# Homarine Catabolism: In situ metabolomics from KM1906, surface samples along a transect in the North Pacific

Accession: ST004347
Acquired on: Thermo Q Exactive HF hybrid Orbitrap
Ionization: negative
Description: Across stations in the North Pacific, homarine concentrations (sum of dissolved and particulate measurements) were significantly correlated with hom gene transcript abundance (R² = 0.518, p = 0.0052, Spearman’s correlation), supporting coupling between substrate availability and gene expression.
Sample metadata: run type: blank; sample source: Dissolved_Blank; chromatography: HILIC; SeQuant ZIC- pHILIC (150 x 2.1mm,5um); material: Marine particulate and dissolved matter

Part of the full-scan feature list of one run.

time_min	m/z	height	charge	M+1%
2.25	98.024	1.5e5	-	-
2.25	186.055	1.5e5	-	-
2.25	217.108	1.4e5	-	-
2.25	211.916	1.1e5	-	-
2.25	113.060	1.0e5	-	-
2.25	145.040	9.3e4	-	-
2.26	145.086	3.1e5	-	-
2.26	158.081	3.0e5	-	-
2.26	122.071	2.1e5	-	-
2.26	192.066	1.6e5	-	-
2.26	157.050	1.4e5	-	-
2.26	165.030	1.1e5	-	-
2.26	227.093	1.0e5	-	-
2.26	121.040	9.7e4	-	-
2.26	195.056	9.2e4	-	-
2.26	117.045	5.5e4	-	-
2.28	141.055	1.6e5	-	-
2.28	127.039	9.1e4	-	-
2.30	194.906	2.4e5	-	-
2.30	211.097	6.9e4	-	-
2.30	188.093	6.3e4	-	-
2.31	137.035	2.1e5	-	-
2.31	156.943	6.2e4	-	-
2.33	105.045	1.2e5	-	-
2.33	169.098	8.1e4	-	-
2.33	216.921	6.8e4	-	-
2.34	194.939	3.4e5	-	-
2.34	227.097	9.1e4	-	-
2.34	168.049	6.5e4	-	-
2.36	134.972	1.1e5	-	-
2.39	112.998	1.0e5	-	-
2.39	113.023	8.0e4	-	-
2.40	63.961	8.7e4	-	-
2.40	174.961	6.9e4	-	-
2.42	162.959	1.1e5	-	-
2.42	170.996	8.4e4	-	-
2.43	212.018	2.0e5	-	-
2.43	312.170	1.3e5	-	-
2.43	101.023	1.2e5	-	-
2.43	188.939	8.2e4	-	-
2.45	167.057	1.2e5	-	-
2.45	114.935	9.2e4	-	-
2.45	233.924	8.0e4	-	-
2.45	249.970	6.9e4	-	-
2.46	120.056	1.3e5	-	-
2.46	155.946	1.1e5	-	-
2.48	330.962	2.1e5	-	-
2.48	234.932	1.2e5	-	-
2.48	117.018	1.2e5	-	-
2.48	408.939	1.1e5	-	-
2.50	151.006	7.6e4	-	-
2.51	174.954	1.9e5	-	-
2.51	212.241	1.6e5	-	-
2.51	227.092	1.3e5	-	-
2.51	61.969	7.4e4	-	-
2.51	311.902	7.1e4	-	-
2.51	166.957	6.0e4	-	-
2.53	123.973	5.5e4	-	-
2.53	127.039	4.7e4	-	-
2.54	212.132	1.6e5	-	-
2.54	206.163	8.5e4	-	-
2.54	189.077	7.8e4	-	-
2.54	123.903	6.4e4	-	-
2.56	221.154	9.4e4	-	-
2.56	95.975	9.1e4	-	-
2.56	156.943	8.6e4	-	-
2.56	261.150	6.2e4	-	-
2.57	102.055	1.4e5	-	-
2.59	186.113	1.2e5	-	-
2.59	258.921	9.5e4	-	-
2.59	159.067	5.7e4	-	-
2.60	173.957	3.1e5	-	-
2.60	188.035	1.3e5	-	-
2.60	133.051	1.2e5	-	-
2.60	283.630	7.6e4	-	-
2.60	96.008	7.4e4	-	-
2.62	208.934	9.9e4	-	-
2.62	100.039	9.2e4	-	-
2.62	135.035	7.8e4	-	-
2.62	195.939	5.8e4	-	-
2.63	212.019	1.5e5	-	-
2.65	122.967	6.2e4	-	-
2.65	145.040	6.0e4	-	-
2.67	141.055	7.0e4	-	-
2.67	172.006	6.8e4	-	-
2.67	187.061	5.8e4	-	-
2.67	127.039	4.5e4	-	-
2.68	61.036	8.2e4	-	-
2.68	88.003	6.0e4	-	-
2.70	111.019	1.1e5	-	-
2.71	61.001	3.0e5	-	-
2.71	227.094	1.2e5	-	-
2.73	227.129	1.6e5	-	-
2.73	88.039	8.3e4	-	-
2.74	95.024	1.6e5	-	-
2.74	146.097	9.2e4	-	-
2.76	82.040	2.6e5	-	-
2.76	120.056	2.5e5	-	-
2.76	82.029	2.4e5	-	-
2.76	123.055	2.4e5	-	-
2.76	86.024	2.4e5	-	-
2.76	111.055	2.4e5	-	-
2.76	92.024	2.3e5	-	-
2.76	68.013	2.1e5	-	-
2.76	157.051	2.1e5	-	-
2.76	65.997	2.1e5	-	-
2.76	65.013	2.0e5	-	-
2.76	134.035	1.9e5	-	-
2.76	105.045	1.9e5	-	-
2.76	130.040	1.9e5	-	-
2.76	148.051	1.7e5	-	-
2.76	186.078	1.7e5	-	-
2.76	133.051	1.6e5	-	-
2.76	136.051	1.6e5	-	-
2.76	171.067	1.6e5	-	-
2.76	107.024	1.4e5	-	-
2.76	118.040	1.3e5	-	-
2.76	131.035	1.3e5	-	-
2.76	121.051	1.3e5	-	-
2.76	163.062	1.3e5	-	-
2.76	124.051	1.2e5	-	-
2.76	96.008	1.1e5	-	-
2.76	81.045	1.1e5	-	-
2.76	110.035	1.1e5	-	-
2.76	173.082	1.1e5	-	-
2.76	97.040	1.0e5	-	-
2.76	177.077	9.0e4	-	-
2.76	122.035	9.0e4	-	-
2.76	108.056	7.1e4	-	-
2.76	149.046	5.2e4	-	-
2.76	146.024	4.5e4	-	-
2.77	150.066	1.5e5	-	-
2.77	227.202	7.3e4	-	-
2.77	189.077	6.2e4	-	-
2.79	234.921	5.4e4	-	-
2.82	292.892	1.8e5	-	-
2.82	61.037	6.8e4	-	-
2.84	169.098	7.0e4	-	-
2.85	206.046	6.4e4	-	-
2.87	103.998	1.3e5	-	-
2.87	107.049	1.1e5	-	-
2.87	233.924	8.4e4	-	-
2.88	114.935	4.5e4	-	-
2.90	61.017	3.4e5	-	-
2.90	212.241	1.2e5	-	-
2.90	227.087	1.1e5	-	-
2.91	206.163	7.0e4	-	-
2.91	141.055	6.4e4	-	-
2.91	127.039	6.1e4	-	-
2.91	311.902	6.0e4	-	-
2.91	215.082	5.4e4	-	-
2.91	91.980	4.4e4	-	-
2.94	212.235	2.6e5	-	-
2.96	130.063	3.3e5	-	-
2.96	128.054	8.1e4	-	-
2.96	113.023	5.3e4	-	-
2.98	312.899	5.7e4	-	-
2.99	61.001	2.8e5	-	-
2.99	71.013	1.3e5	-	-
2.99	312.171	6.2e4	-	-
3.01	212.018	1.9e5	-	-
3.01	136.051	7.6e4	-	-
3.01	216.921	7.3e4	-	-
3.01	188.938	7.1e4	-	-
3.01	169.053	6.9e4	-	-
3.01	249.970	6.8e4	-	-
3.01	157.991	6.5e4	-	-
3.01	113.060	6.1e4	-	-
3.01	191.035	5.9e4	-	-
3.02	119.975	1.9e5	-	-
3.02	199.007	8.0e4	-	-
3.05	281.249	1.2e5	-	-
3.05	127.075	5.3e4	-	-
3.08	227.089	9.3e4	-	-
3.10	229.018	7.5e4	-	-
3.13	86.024	2.3e5	-	-
3.13	130.040	1.1e5	-	-
3.13	100.039	6.5e4	-	-
3.13	107.049	5.6e4	-	-
3.13	286.912	4.9e4	-	-
3.15	126.952	1.5e5	-	-
3.15	170.996	8.4e4	-	-
3.15	332.884	6.1e4	-	-
3.15	117.928	4.7e4	-	-
3.16	189.077	7.2e4	-	-
3.16	227.202	6.0e4	-	-
3.21	136.051	1.6e5	-	-
3.21	65.997	1.1e5	-	-
3.21	133.991	9.5e4	-	-
3.21	141.055	5.4e4	-	-
3.22	92.024	3.0e5	-	-
3.22	145.051	2.9e5	-	-
3.22	120.056	2.9e5	-	-
3.22	65.013	2.7e5	-	-
3.22	123.055	2.4e5	-	-
3.22	134.035	2.1e5	-	-
3.22	150.066	2.0e5	-	-
3.22	121.051	2.0e5	-	-
3.22	68.013	1.9e5	-	-
3.22	133.051	1.9e5	-	-
3.22	148.051	1.6e5	-	-
3.22	159.066	1.5e5	-	-
3.22	81.045	1.3e5	-	-
3.22	147.066	1.2e5	-	-
3.22	185.082	7.0e4	-	-
3.22	97.040	6.5e4	-	-
3.24	61.001	3.2e5	-	-
3.24	206.163	8.6e4	-	-
3.24	188.939	7.5e4	-	-
3.24	164.035	5.8e4	-	-
3.26	212.235	2.3e5	-	-
3.26	94.931	6.5e4	-	-
3.26	249.970	5.4e4	-	-
3.27	228.033	2.4e5	-	-
3.27	145.086	9.6e4	-	-
3.27	186.113	8.8e4	-	-
3.29	117.055	1.6e5	-	-
3.29	123.933	5.0e4	-	-
3.30	99.044	8.6e4	-	-
3.35	212.016	1.2e5	-	-
3.35	65.997	6.6e4	-	-
3.35	311.902	6.4e4	-	-
3.37	94.029	2.2e5	-	-
3.37	88.039	9.6e4	-	-
3.38	152.116	3.1e5	-	-
3.38	65.013	1.1e5	-	-
3.38	189.077	6.2e4	-	-
3.40	146.024	7.8e4	-	-
3.40	93.018	6.5e4	-	-
3.41	173.045	1.1e5	-	-
3.41	122.967	6.7e4	-	-
3.43	212.130	1.6e5	-	-
3.44	284.268	1.1e5	-	-
3.44	227.202	1.0e5	-	-
3.44	171.102	8.4e4	-	-
3.44	91.980	5.5e4	-	-
3.46	134.972	1.1e5	-	-
3.48	93.018	8.5e4	-	-
3.48	112.998	7.2e4	-	-
3.48	61.027	6.5e4	-	-
3.49	136.990	2.7e5	-	-
3.49	80.011	1.0e5	-	-
3.49	135.035	7.3e4	-	-
3.49	61.037	5.8e4	-	-
3.51	61.001	3.0e5	-	-
3.51	155.071	1.2e5	-	-
3.51	145.040	7.1e4	-	-
3.51	88.003	5.7e4	-	-
3.52	61.017	3.4e5	-	-
3.52	211.912	3.4e5	-	-
3.52	145.051	2.8e5	-	-
3.52	105.045	2.8e5	-	-
3.52	118.040	2.3e5	-	-
3.52	120.056	2.3e5	-	-
3.52	130.040	2.2e5	-	-
3.52	133.051	2.0e5	-	-
3.52	212.133	1.7e5	-	-
3.52	147.066	1.6e5	-	-
3.52	163.062	1.6e5	-	-
3.52	157.051	1.6e5	-	-
3.52	89.023	1.5e5	-	-
3.52	150.066	1.3e5	-	-
3.52	238.127	5.7e4	-	-
3.56	227.082	1.2e5	-	-
3.57	127.039	2.3e5	-	-
3.59	83.049	8.3e4	-	-
3.59	188.939	5.8e4	-	-
3.60	311.902	7.2e4	-	-
3.60	216.921	7.0e4	-	-
3.60	156.954	6.3e4	-	-
3.62	206.163	9.2e4	-	-
3.62	206.046	7.8e4	-	-
3.63	78.966	1.1e5	-	-
3.63	115.003	9.4e4	-	-
3.63	157.086	6.7e4	-	-
3.63	215.083	6.5e4	-	-
3.65	168.050	6.7e4	-	-
3.66	249.970	7.8e4	-	-
3.66	283.630	7.6e4	-	-
3.66	100.039	7.4e4	-	-
3.66	123.984	6.1e4	-	-
3.68	146.097	6.7e4	-	-
3.69	61.036	8.8e4	-	-
3.71	120.056	3.3e5	-	-
3.71	130.040	2.7e5	-	-
3.71	118.040	2.4e5	-	-
3.71	171.066	2.3e5	-	-
3.71	159.066	2.1e5	-	-
3.71	163.062	2.0e5	-	-
3.71	134.035	1.9e5	-	-
3.71	123.055	1.8e5	-	-
3.71	96.959	1.6e5	-	-
3.71	147.066	1.4e5	-	-
3.71	138.066	9.7e4	-	-
3.71	95.024	9.3e4	-	-
3.71	111.055	8.7e4	-	-
3.71	113.060	5.4e4	-	-
3.73	332.884	5.5e4	-	-
3.74	336.899	1.3e5	-	-
3.74	61.037	6.7e4	-	-
3.76	109.941	9.1e4	-	-
3.77	219.066	8.3e4	-	-
3.77	164.035	7.5e4	-	-
3.79	157.086	7.2e4	-	-
3.81	212.130	1.1e5	-	-
3.81	110.975	8.2e4	-	-
3.81	238.127	6.5e4	-	-
3.81	370.869	4.8e4	-	-
3.81	72.008	4.6e4	-	-
3.82	212.017	1.3e5	-	-
3.82	176.929	5.1e4	-	-
3.84	82.040	3.4e5	-	-
3.84	61.001	2.9e5	-	-
3.84	92.024	2.5e5	-	-
3.84	111.055	2.1e5	-	-
3.84	148.051	1.8e5	-	-
3.84	136.051	1.6e5	-	-
3.84	65.997	1.5e5	-	-
3.84	124.051	1.3e5	-	-
3.84	110.035	1.2e5	-	-
3.84	131.035	1.0e5	-	-
3.84	206.163	7.3e4	-	-
3.85	227.080	1.0e5	-	-
3.85	169.098	5.3e4	-	-
3.87	103.039	1.1e5	-	-
3.87	155.018	6.6e4	-	-
3.88	174.961	4.7e4	-	-
3.88	113.032	4.5e4	-	-
3.90	122.071	8.9e4	-	-
3.90	122.967	8.0e4	-	-
3.93	107.049	6.5e4	-	-
3.93	100.003	5.8e4	-	-
3.99	150.066	7.2e4	-	-
4.01	93.017	5.7e4	-	-
4.02	101.060	3.0e5	-	-
4.02	136.051	9.3e4	-	-
4.02	107.024	7.9e4	-	-
4.02	156.943	7.7e4	-	-
4.02	130.040	7.2e4	-	-
4.04	227.076	9.7e4	-	-
4.04	87.008	9.6e4	-	-
4.04	99.044	9.0e4	-	-
4.04	123.985	5.9e4	-	-
4.06	169.098	8.7e4	-	-
4.06	144.975	6.9e4	-	-
4.06	115.003	5.7e4	-	-
4.06	112.998	4.4e4	-	-
4.07	157.086	6.1e4	-	-
4.07	171.102	4.3e4	-	-
4.09	61.036	6.8e4	-	-
4.09	116.042	6.1e4	-	-
4.09	127.075	4.2e4	-	-
4.10	129.018	4.7e4	-	-
4.15	88.003	5.5e4	-	-
4.15	215.083	5.4e4	-	-
4.18	292.192	5.4e4	-	-
4.20	143.107	2.5e5	-	-
4.20	111.055	1.7e5	-	-
4.20	65.997	1.2e5	-	-
4.20	65.013	1.1e5	-	-
4.20	94.931	6.2e4	-	-
4.20	113.023	5.5e4	-	-
4.21	91.021	3.0e5	-	-
4.21	212.235	3.0e5	-	-
4.21	137.035	1.2e5	-	-
4.21	221.154	1.1e5	-	-
4.21	283.630	6.7e4	-	-
4.24	188.035	3.3e5	-	-
4.24	163.062	1.6e5	-	-
4.24	212.240	1.6e5	-	-
4.24	194.076	1.3e5	-	-
4.24	88.039	8.1e4	-	-
4.24	159.066	7.1e4	-	-
4.24	215.083	6.9e4	-	-
4.24	72.008	6.5e4	-	-
4.26	258.921	9.9e4	-	-
4.26	150.066	9.3e4	-	-
4.26	61.969	7.3e4	-	-
4.26	146.024	6.5e4	-	-
4.27	212.016	1.2e5	-	-
4.27	261.150	6.8e4	-	-
4.27	300.904	5.2e4	-	-
4.27	95.028	4.7e4	-	-
4.29	100.039	6.7e4	-	-
4.32	122.967	6.6e4	-	-
4.32	276.932	5.2e4	-	-
4.34	145.051	2.9e5	-	-
4.34	105.045	2.3e5	-	-
4.34	171.066	2.1e5	-	-
4.34	124.051	9.1e4	-	-
4.34	187.061	8.0e4	-	-
4.34	123.985	6.0e4	-	-
4.35	243.008	9.1e4	-	-
4.35	93.018	5.9e4	-	-
4.35	174.962	5.7e4	-	-
4.38	170.996	8.5e4	-	-
4.38	168.050	7.3e4	-	-
4.38	188.939	6.5e4	-	-
4.40	61.017	3.1e5	-	-
4.40	211.912	3.1e5	-	-
